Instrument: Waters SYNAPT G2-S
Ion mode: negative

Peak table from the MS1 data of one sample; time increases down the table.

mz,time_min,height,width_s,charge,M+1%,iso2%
150.983,11.90,2.2e2,50,-,-,-
244.992,11.90,1.9e2,93,-,-,-
330.995,11.90,1.5e2,20,-,-,-
190.816,11.95,1.6e2,29,-,-,-
423.000,11.95,1.5e2,29,-,-,-
858.299,12.00,5.7e2,17,1,56,-
773.196,12.00,2.4e2,90,-,-,-
129.927,12.00,2.1e2,131,-,-,-
160.952,12.00,1.8e2,29,-,-,-
143.934,12.00,1.6e2,26,-,-,-
460.984,12.00,1.6e2,67,-,-,-
365.065,12.00,1.5e2,24,-,-,-
256.944,12.05,3.0e2,102,-,-,-
310.031,12.05,2.3e2,90,-,-,-
260.939,12.05,2.2e2,23,-,-,-
349.992,12.05,1.4e2,41,-,-,-
123.993,12.13,2.8e2,87,-,-,-
286.035,12.13,2.3e2,41,-,-,-
505.163,12.13,2.1e2,64,-,-,-
248.938,12.13,1.5e2,23,-,-,-
130.934,12.13,1.4e2,26,-,-,-
337.038,12.13,1.4e2,17,-,-,-
763.288,12.18,3.0e2,165,-,-,-
381.050,12.18,2.6e2,116,-,-,-
171.918,12.18,2.2e2,47,-,-,-
653.338,12.18,2.2e2,152,-,-,-
308.037,12.18,2.0e2,32,-,-,-
626.296,12.23,2.9e2,12,-,-,-
357.025,12.23,2.2e2,32,-,-,-
327.134,12.23,2.1e2,32,-,-,-
229.865,12.23,2.1e2,38,-,-,-
161.833,12.23,2.0e2,46,-,-,-
209.961,12.23,1.8e2,17,-,-,-
269.074,12.23,1.5e2,35,-,-,-
323.098,12.23,1.5e2,49,-,-,-
636.317,12.28,5.3e2,15,-,-,-
700.349,12.28,2.2e2,46,-,-,-
323.043,12.28,2.0e2,58,-,-,-
215.084,12.28,1.7e2,58,-,-,-
817.202,12.28,1.4e2,20,-,-,-
